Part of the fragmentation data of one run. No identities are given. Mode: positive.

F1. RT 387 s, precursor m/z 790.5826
strong (>30%): 184.0718
medium (5-30%): 75.9972 99.0757 165.1658 175.1288 193.1574 352.2849 454.7138 605.5463 606.5500

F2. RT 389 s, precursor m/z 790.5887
strong (>30%): 184.0711 185.0737
medium (5-30%): 117.0876 160.1385 184.0990 186.0763 448.8663 605.5604 607.5406 788.6218

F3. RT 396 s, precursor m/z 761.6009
strong (>30%): 184.0699
medium (5-30%): 47.9840 97.9863 120.0775 140.0640 177.0129 185.0725 233.1162 364.7311 389.0756

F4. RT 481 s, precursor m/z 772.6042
strong (>30%): 184.0704
medium (5-30%): 120.9614 149.8468 185.0741 301.1683 319.1539 366.9135 478.3391 629.5618 631.5641

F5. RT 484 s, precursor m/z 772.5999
strong (>30%): 184.0714
medium (5-30%): 46.0497 99.1114 104.0987 125.0003 332.2954 337.2673 385.2745 653.3440 654.5945

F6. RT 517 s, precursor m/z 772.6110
strong (>30%): 184.0705
medium (5-30%): 146.9756 150.0807 185.0731 366.1719 601.5062 631.5681 633.5778 673.5831 767.6635

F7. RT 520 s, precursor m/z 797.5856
strong (>30%): 184.0701
medium (5-30%): 118.0819 192.0016 195.0074 226.2418 247.2401 475.8950 599.4894 659.5926 738.5345

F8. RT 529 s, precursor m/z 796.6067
strong (>30%): 184.0701
medium (5-30%): 95.0802 146.9725 208.0033 252.2666 397.2747 634.5440 655.5710 739.5219 751.5674

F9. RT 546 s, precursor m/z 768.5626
strong (>30%): 184.0693
medium (5-30%): 86.0860 120.9671 164.0045 185.0796 507.3873 627.5270 628.5324 710.5455 726.5161

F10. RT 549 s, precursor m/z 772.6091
strong (>30%): 184.0712
medium (5-30%): 85.0838 338.3305 459.4062 627.5274 631.5650 632.5792 768.5693 769.5862 770.5984

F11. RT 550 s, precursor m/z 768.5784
strong (>30%): 184.0704
medium (5-30%): 145.9932 146.9761 164.0058 348.2560 485.3912 627.5250 629.5524 631.5665 710.5096

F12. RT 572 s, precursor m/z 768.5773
strong (>30%): 184.0707
medium (5-30%): 97.0970 183.9483 341.3171 361.2700 605.5643 627.5352 629.5380 631.5732 768.5739

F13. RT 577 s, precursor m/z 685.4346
strong (>30%): 685.4395
medium (5-30%): 89.0496 97.0228 153.0938 264.2584 284.3080 308.2756 461.2275 552.3256 609.3994

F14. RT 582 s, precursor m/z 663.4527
strong (>30%): 264.2663
medium (5-30%): 105.0663 252.2676 265.2694 282.2754 284.0798 292.2967 495.2680 523.4705 552.3223

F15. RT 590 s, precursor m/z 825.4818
strong (>30%): 184.0710 305.9783
medium (5-30%): 185.0799 186.0738 206.0570 264.2700 306.9818 630.6234 648.6292 825.4915

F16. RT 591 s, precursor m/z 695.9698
strong (>30%): 184.0709 203.1261
medium (5-30%): 104.9971 157.1167 186.0060 200.1130 229.1396 557.2932 678.6645 693.5541

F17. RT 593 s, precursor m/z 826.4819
strong (>30%): 184.0712 305.9810
medium (5-30%): 146.9799 265.2481 303.9810 306.0334 618.6160 630.6074 648.6273 811.6882

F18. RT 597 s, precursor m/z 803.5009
strong (>30%): 184.0713
medium (5-30%): 171.1335 184.1024 266.9963 283.9972 502.4961 661.6100 767.4908 799.6573 801.6450

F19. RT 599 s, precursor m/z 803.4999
strong (>30%): 184.0708 266.9900 283.9959
medium (5-30%): 520.5253 521.5106 622.5051 661.6215 662.6174 742.5565 801.6523

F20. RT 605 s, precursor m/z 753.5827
strong (>30%): 146.9781 184.0703 361.2686 551.4996 697.4758 725.5658
medium (5-30%): 114.1363 164.0156 363.2752 370.3642

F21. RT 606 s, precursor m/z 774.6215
strong (>30%): 184.0708
medium (5-30%): 124.9913 185.0737 185.0933 290.2814 327.2054 334.3420 465.3644 630.5393 772.6221

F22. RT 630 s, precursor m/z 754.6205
strong (>30%): 146.9795 184.0697 253.0695
medium (5-30%): 161.0554 164.0071 181.0453 209.0742 254.0677 570.5220 573.4846

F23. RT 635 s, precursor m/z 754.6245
strong (>30%): 184.0708 253.0706 271.0817
medium (5-30%): 146.9780 181.0470 209.0838 254.0763 551.4965 573.4794 688.6268

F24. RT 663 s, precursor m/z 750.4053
strong (>30%): 709.3802 710.3853 711.3782
medium (5-30%): 181.0432 184.0699 253.0684 560.9106 605.5453 709.4681 712.3830

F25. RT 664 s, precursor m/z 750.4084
strong (>30%): 709.3792 710.3823 711.3826
medium (5-30%): 184.0699 207.0581 253.0680 479.3770 605.5399 712.3805 713.3790

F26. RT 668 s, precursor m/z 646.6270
strong (>30%): 162.0490 215.0872 216.1850 264.2619 266.2760 278.1844 347.1725 441.2907 643.5120 646.6216

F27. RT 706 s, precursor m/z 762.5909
strong (>30%): 101.0665 184.0707 759.5758
medium (5-30%): 102.0863 164.0006 186.0711 431.3074 490.4941 633.9438 762.5896

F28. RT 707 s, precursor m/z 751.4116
strong (>30%): 709.3786 710.3920 711.3775 712.3798
medium (5-30%): 184.0662 229.1426 293.0110 633.5801 709.4769 712.3177

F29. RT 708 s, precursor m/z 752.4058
strong (>30%): 709.3793 710.3854 711.3846 712.3871
medium (5-30%): 137.1249 182.1224 184.0699 253.0692 570.5319 571.5409

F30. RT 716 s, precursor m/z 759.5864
strong (>30%): 184.0711
medium (5-30%): 146.9768 184.1022 185.0934 207.0668 246.9122 415.0369 556.7441 573.4955 756.9997

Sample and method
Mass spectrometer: maXis
Run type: blank
Dataset: 3D WinCF Tubes
